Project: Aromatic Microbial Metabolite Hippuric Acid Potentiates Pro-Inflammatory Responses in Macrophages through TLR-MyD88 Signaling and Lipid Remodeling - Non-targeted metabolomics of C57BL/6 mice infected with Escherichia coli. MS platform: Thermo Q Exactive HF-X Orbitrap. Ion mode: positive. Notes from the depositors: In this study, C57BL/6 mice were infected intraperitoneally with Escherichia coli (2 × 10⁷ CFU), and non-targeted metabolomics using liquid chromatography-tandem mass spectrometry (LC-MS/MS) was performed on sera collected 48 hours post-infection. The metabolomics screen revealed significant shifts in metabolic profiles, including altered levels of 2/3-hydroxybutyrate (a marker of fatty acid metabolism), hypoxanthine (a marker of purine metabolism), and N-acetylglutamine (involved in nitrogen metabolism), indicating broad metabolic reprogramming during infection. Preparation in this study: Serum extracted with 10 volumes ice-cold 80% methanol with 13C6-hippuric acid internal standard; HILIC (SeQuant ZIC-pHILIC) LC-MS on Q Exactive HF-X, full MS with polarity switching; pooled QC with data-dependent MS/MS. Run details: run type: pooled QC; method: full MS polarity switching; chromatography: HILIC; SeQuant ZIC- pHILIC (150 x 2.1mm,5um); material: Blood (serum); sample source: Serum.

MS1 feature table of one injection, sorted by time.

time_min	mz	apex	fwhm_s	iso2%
2.77	55.148	5.6e6	25	-
2.77	57.815	5.4e6	19	-
2.77	526.294	4.4e6	19	-
2.77	57.815	3.6e6	15	-
2.77	502.294	3.2e6	19	-
2.77	124.084	2.9e6	27	-
2.77	239.149	2.3e6	57	-
2.77	55.259	2.1e6	26	-
2.77	400.343	2.0e6	19	-
2.77	83.061	1.8e6	22	-
2.77	148.043	1.7e6	4	-
2.77	73.065	1.6e6	71	-
2.77	55.260	1.4e6	26	-
2.77	370.296	1.3e6	13	-
2.77	57.926	1.3e6	37	-
2.77	508.377	1.2e6	12	-
2.77	511.360	1.1e6	40	-
2.77	516.300	9.9e5	18	-
2.77	57.927	9.6e5	27	-
2.77	202.196	9.4e5	3	-
2.77	398.327	8.8e5	17	-
2.77	202.189	8.3e5	8	-
2.77	124.334	7.3e5	34	-
2.77	478.329	6.3e5	19	-
2.77	124.336	5.9e5	20	-
2.77	540.367	5.8e5	15	-
2.77	283.176	5.7e5	50	-
2.77	58.374	5.7e5	43	-
2.77	344.229	5.4e5	31	-
2.77	130.334	4.7e5	32	-
2.77	480.346	4.4e5	19	-
2.77	130.336	3.8e5	19	-
2.77	75.332	3.3e5	17	-
2.77	58.150	2.7e5	9	-
2.79	105.034	4.0e6	6	-
2.79	184.074	3.7e6	22	-
2.79	478.294	3.2e6	20	-
2.79	480.279	3.2e6	23	-
2.79	533.326	3.0e6	28	-
2.79	468.309	2.9e6	12	-
2.79	124.086	2.9e6	6	-
2.79	512.336	2.6e6	6	-
2.79	482.361	1.7e6	18	-
2.79	310.178	1.0e6	7	-
2.79	85.065	1.0e6	7	-
2.79	508.341	9.8e5	35	-
2.79	482.125	9.5e5	8	-
2.79	342.265	8.6e5	6	-
2.79	229.155	8.4e5	4	-
2.79	344.280	7.2e5	10	-
2.79	414.322	6.9e5	8	-
2.79	500.278	6.8e5	9	-
2.79	94.065	6.2e5	7	-
2.79	442.353	5.8e5	9	-
2.79	185.118	5.8e5	11	-
2.79	549.375	5.8e5	15	-
2.79	463.272	5.8e5	16	-
2.79	228.124	5.6e5	10	-
2.79	416.338	5.3e5	8	-
2.79	181.061	5.2e5	6	-
2.79	368.280	4.9e5	16	-
2.79	485.360	4.7e5	23	-
2.79	548.362	4.2e5	39	-
2.79	584.336	4.1e5	7	-
2.79	235.170	3.3e5	62	-
2.79	332.186	3.3e5	165	-
2.81	251.103	6.4e6	4	-
2.81	180.066	6.1e6	4	-
2.81	373.274	5.3e6	4	-
2.81	300.199	4.9e6	4	-
2.81	302.215	3.7e6	4	-
2.81	203.178	3.6e6	6	-
2.81	150.059	3.5e6	4	-
2.81	251.049	3.5e6	4	-
2.81	190.050	3.1e6	4	-
2.81	84.081	2.6e6	7	-
2.81	146.082	2.3e6	4	-
2.81	314.233	2.1e6	4	-
2.81	167.107	1.9e6	4	-
2.81	402.213	1.8e6	4	-
2.81	127.039	1.7e6	6	-
2.81	196.064	1.6e6	3	-
2.81	316.249	1.5e6	7	-
2.81	386.291	1.5e6	4	-
2.81	388.307	1.2e6	4	-
2.81	539.042	1.1e6	6	-
2.81	50.795	1.1e6	6	-
2.81	118.065	1.1e6	7	-
2.81	80.050	8.8e5	8	-
2.81	50.796	8.7e5	6	-
2.81	148.061	8.7e5	8	-
2.81	276.199	8.7e5	7	-
2.81	178.054	8.5e5	3	-
2.81	538.034	8.3e5	4	-
2.81	146.118	7.7e5	7	-
2.81	146.061	7.6e5	6	-
2.81	81.070	7.2e5	10	-
2.81	246.188	7.1e5	12	-
2.81	188.129	6.5e5	10	-
2.81	201.347	5.7e5	7	-
2.81	203.019	5.5e5	7	-
2.81	101.070	5.2e5	4	-
2.81	149.097	4.2e5	12	-
2.81	93.070	4.0e5	66	-
2.81	502.330	3.7e5	35	-
2.81	506.361	3.7e5	28	-
2.81	496.376	3.4e5	13	-
2.81	165.091	3.1e5	17	-
2.83	147.077	5.3e6	4	-
2.83	274.184	4.5e6	4	-
2.83	188.092	4.1e6	4	-
2.83	231.134	3.5e6	4	-
2.83	288.217	3.3e6	4	-
2.83	248.112	3.2e6	3	-
2.83	177.066	3.0e6	4	-
2.83	188.071	2.8e6	4	-
2.83	209.118	2.5e6	4	-
2.83	172.097	2.5e6	6	-
2.83	201.103	2.4e6	3	-
2.83	188.067	2.3e6	6	-
2.83	243.108	2.2e6	3	-
2.83	130.087	2.2e6	48	-
2.83	462.198	2.1e6	3	-
2.83	156.041	2.0e6	6	-
2.83	152.071	2.0e6	6	-
2.83	248.070	1.9e6	4	-
2.83	116.071	1.7e6	4	-
2.83	130.066	1.7e6	4	-
2.83	251.128	1.7e6	4	-
2.83	190.087	1.6e6	4	-
2.83	232.119	1.3e6	9	-
2.83	231.044	1.2e6	6	-
2.83	130.050	1.1e6	6	-
2.83	205.098	1.0e6	4	-
2.83	277.119	7.8e5	3	-
2.83	166.063	7.2e5	4	-
2.83	358.259	6.8e5	6	-
2.83	212.093	6.7e5	7	-
2.83	199.047	6.3e5	4	-
2.83	286.202	5.3e5	4	-
2.83	199.109	4.2e5	7	-
2.83	60.045	3.1e5	10	-
2.85	88.076	2.8e6	32	-
2.85	243.098	2.0e6	4	-
2.85	125.071	1.9e6	7	-
2.85	177.087	1.8e6	6	-
2.85	204.124	1.4e6	9	-
2.85	151.087	1.3e6	6	-
2.85	153.070	6.2e5	6	-
2.85	224.038	4.9e5	25	-
2.85	215.140	4.6e5	9	-
2.85	207.175	3.7e5	10	-
2.85	122.060	3.6e5	13	-
2.87	169.061	5.0e6	3	-
2.87	116.071	4.8e6	4	-
2.87	154.098	2.0e6	6	-
2.87	332.244	6.4e5	7	-
2.87	237.185	5.6e5	7	-
2.87	106.065	5.5e5	10	-
2.87	276.108	4.9e5	4	-
2.87	120.045	4.8e5	6	-
2.88	530.294	1.0e6	8	-
2.88	520.361	7.9e5	13	-
2.88	263.103	7.1e5	7	-
2.88	226.144	6.9e5	7	-
2.88	279.134	4.9e5	25	-
2.88	195.077	4.1e5	9	-
2.88	222.080	3.4e5	8	-
2.88	536.372	3.0e5	7	-
2.90	248.168	1.8e6	9	-
2.90	158.082	1.6e6	9	-
2.90	231.142	4.9e5	9	-
2.90	269.139	4.5e5	7	-
2.90	154.063	4.1e5	4	-
2.90	543.039	4.0e5	12	-
2.90	98.060	3.5e5	9	-
2.90	111.044	3.1e5	64	-
2.90	140.071	3.0e5	11	-
2.92	104.107	3.7e6	11	-
2.92	109.032	1.3e6	7	-
2.92	134.082	5.6e5	8	-
2.92	383.218	4.4e5	129	-
2.92	267.172	4.2e5	121	-
2.94	142.086	8.0e5	6	-
2.94	277.104	7.5e5	7	-
2.94	88.040	3.8e5	18	-
2.94	173.165	3.4e5	120	-
2.94	131.107	3.3e5	21	-
2.94	205.086	3.1e5	35	-
2.94	128.107	3.0e5	30	-
2.96	233.093	2.9e6	8	-
2.96	55.148	2.8e6	4	-
2.96	297.145	1.9e6	10	-
2.96	212.089	3.0e5	9	-
2.96	140.082	2.8e5	8	-
2.96	374.254	2.7e5	9	-
2.98	478.330	3.8e5	18	-
2.98	245.114	3.0e5	8	-
2.98	349.238	2.7e5	15	-
3.00	212.103	2.9e6	3	-
3.00	380.257	2.2e6	20	-
3.00	250.094	1.6e6	9	-
3.00	264.269	6.1e5	12	-
3.00	378.241	3.5e5	22	-
3.00	148.097	2.7e5	24	-
3.01	206.082	3.1e6	10	-
3.01	100.076	1.6e6	28	-
3.01	496.313	4.7e5	11	-
3.01	126.067	4.4e5	15	-
3.03	151.062	1.1e6	9	-
3.03	160.097	1.0e6	13	-
3.03	314.342	9.6e5	28	-
3.05	217.119	2.3e6	10	-
3.05	399.251	4.1e5	112	-
3.05	124.087	3.8e5	22	-
3.05	112.076	3.6e5	16	-
3.05	182.049	3.2e5	12	-
3.05	166.087	2.9e5	19	-
3.05	382.150	2.8e5	8	-
3.07	212.103	5.7e6	8	-
3.07	142.087	3.3e6	11	-
3.07	436.161	7.8e5	11	-
3.07	146.981	5.3e5	116	-
3.07	302.124	5.1e5	11	-
3.07	280.163	4.4e5	114	-
3.07	574.318	3.4e5	28	-
3.07	258.170	2.8e5	18	-
3.09	102.055	6.8e5	13	-
3.09	382.272	5.6e5	35	-
3.11	192.066	1.9e6	10	-
3.11	147.056	4.4e5	140	-
3.11	212.091	3.6e5	10	-
3.13	146.060	1.4e6	10	-
3.13	144.983	1.0e6	117	-
3.13	176.092	3.9e5	41	-
3.15	496.362	5.9e5	10	-
3.15	164.092	3.2e5	12	-
3.15	191.111	2.9e5	108	-
3.18	176.038	5.0e5	13	-
3.18	196.081	3.7e5	94	-
3.18	325.358	2.9e5	16	-
3.20	132.066	3.5e6	16	-
3.20	90.055	8.5e5	22	-
3.20	134.027	2.7e5	8	-
3.22	135.102	6.0e6	122	-
3.22	186.086	4.8e6	29	-
3.22	190.108	3.2e6	121	-
3.22	182.082	4.8e5	17	-
3.22	304.212	3.9e5	12	-
3.22	75.056	3.6e5	111	-
3.22	355.160	2.9e5	12	-
3.24	246.170	5.3e6	16	-
3.24	88.076	3.7e6	28	-
3.24	113.035	2.2e6	4	-
3.24	337.150	3.0e5	11	-
3.26	113.071	3.0e5	17	-
3.28	224.092	2.9e6	16	-
3.28	178.087	3.5e5	13	-
3.30	202.108	2.6e6	19	-
3.30	195.088	6.3e5	94	-
3.30	81.034	4.4e5	13	-
3.31	141.114	4.1e6	34	-
3.31	136.076	1.1e6	13	-
3.31	332.151	9.5e5	11	-
3.31	99.044	6.4e5	16	-
3.31	117.055	5.2e5	15	-
3.31	229.082	5.1e5	9	-
3.31	55.029	4.7e5	19	-
3.31	323.182	4.2e5	18	-
3.31	324.092	4.1e5	13	-
3.31	111.056	3.6e5	117	-
3.33	171.113	5.9e6	38	-
3.33	113.035	4.0e6	11	-
3.33	242.100	1.3e6	19	-
3.33	184.097	1.1e6	21	-
3.33	74.060	9.7e5	20	-
3.33	55.029	5.7e5	20	-
3.35	245.150	7.2e5	66	-
3.35	246.115	5.6e5	21	-
3.35	168.033	5.6e5	17	-
3.35	128.071	2.9e5	95	-
3.37	137.046	6.5e5	13	-
3.37	126.022	4.9e5	17	-
3.37	240.072	4.7e5	15	-
3.39	212.090	4.7e5	33	-
3.39	202.175	3.0e5	33	-
3.41	213.095	3.2e5	40	-
3.43	171.150	5.9e6	11	-
3.43	130.061	4.1e5	13	-
3.44	173.067	3.1e6	13	-
3.44	220.113	3.9e5	20	-
3.46	280.155	4.9e5	19	-
3.46	87.056	3.9e5	15	-
3.48	171.150	6.4e6	16	-
3.48	168.123	5.6e6	7	-
3.48	154.061	6.4e5	13	-
3.48	286.104	6.0e5	12	-
3.48	212.091	5.0e5	8	-
3.48	202.176	2.9e5	31	-
3.50	318.136	4.9e5	20	-
3.50	227.103	2.7e5	71	-
3.52	239.139	6.6e6	6	-
3.52	220.137	6.2e5	21	-
3.52	203.111	3.5e5	25	-
3.58	283.104	3.8e5	15	-
3.59	239.139	6.6e6	11	-
3.59	171.077	3.6e6	25	-
3.59	151.062	8.3e5	17	-
3.59	150.113	4.5e5	22	-
3.61	240.102	1.0e6	16	-
3.61	241.094	4.0e5	12	-
3.61	105.111	3.2e5	28	-
3.63	86.060	2.1e6	20	-
3.63	139.051	2.1e6	8	-
3.63	193.134	5.8e5	151	-
3.65	168.123	5.9e6	12	-
3.65	176.071	7.0e5	12	-
3.67	256.166	4.3e5	108	-
3.67	140.035	3.3e5	15	-
3.69	195.123	6.5e6	16	-
3.69	132.066	3.2e6	7	-
3.71	146.082	1.7e6	27	-
3.71	120.066	4.7e5	22	-
3.74	86.060	2.2e6	17	-
3.76	130.087	9.5e5	8	-
3.76	614.347	3.2e5	18	-
3.78	139.051	4.3e6	9	-
3.78	174.077	4.9e5	11	-
3.78	377.146	4.7e5	20	-
3.78	156.066	4.0e5	9	-
3.78	58.038	3.5e5	22	-
3.78	58.038	3.0e5	25	-
3.80	173.081	1.0e6	113	-
3.80	176.092	3.8e5	18	-
3.80	142.117	3.2e5	116	-
3.82	139.043	1.2e6	18	-
3.82	152.038	4.1e5	11	-
3.82	232.148	3.1e5	20	-
3.84	114.055	6.2e6	12	-
3.84	85.029	5.1e5	21	-
3.84	245.096	4.2e5	10	-
3.84	72.045	2.7e5	12	-
3.86	195.123	6.4e6	22	-
3.86	240.143	8.4e5	133	-
3.86	232.149	3.3e5	13	-
3.87	137.046	7.8e5	15	-
3.87	257.114	7.8e5	17	-
3.87	304.249	7.4e5	118	-
3.89	130.087	8.8e5	12	-
3.91	139.051	6.2e6	12	-
3.91	61.040	2.1e6	58	-
3.91	251.078	9.1e5	11	-
3.91	194.049	7.4e5	12	-
3.93	171.113	6.2e6	35	-
3.93	141.114	5.0e6	36	-
3.93	122.081	2.3e6	99	-
3.95	149.081	5.5e5	18	-
3.95	250.071	3.8e5	19	-
3.97	61.040	2.2e6	12	-
3.97	166.108	1.2e6	17	-
3.97	113.060	9.2e5	22	-
3.99	313.176	5.7e5	122	-
3.99	215.140	5.6e5	12	-
4.01	104.107	5.3e6	29	-
4.02	268.105	6.2e6	17	-
4.02	168.124	5.5e6	4	-
4.04	160.134	8.6e5	39	-
4.04	175.108	4.6e5	12	-
4.06	239.139	6.4e6	42	-
4.06	419.316	1.1e6	165	-
4.06	258.109	8.2e5	18	-
4.06	53.023	5.7e5	107	-
4.06	213.095	3.5e5	39	-
4.06	236.113	3.2e5	113	-
4.08	112.051	1.4e6	18	-
4.08	136.062	1.3e6	18	-
4.08	53.024	4.6e5	109	-
4.08	259.079	3.6e5	13	-
4.08	161.097	2.9e5	67	-
4.10	186.077	1.0e6	16	-
4.12	141.066	4.8e6	6	-
4.12	214.091	2.5e6	104	-
4.12	212.090	5.0e5	64	-
4.12	88.040	3.9e5	33	-
4.14	131.046	6.8e5	16	-
4.14	420.319	4.0e5	111	-
4.14	184.059	3.7e5	13	-
4.16	152.129	2.6e6	183	-
4.16	130.087	1.1e6	22	-
4.17	258.170	2.8e6	16	-
4.17	210.134	1.1e6	26	-
4.17	142.069	4.0e5	7	-
4.17	257.150	3.1e5	92	-
4.23	317.100	7.9e5	19	-
4.23	431.098	3.3e5	20	-
4.25	104.107	4.7e6	13	-
4.25	114.069	2.6e6	12	-
4.25	114.077	9.3e5	10	-
4.25	114.073	4.9e5	11	-
4.27	325.154	1.4e6	16	-
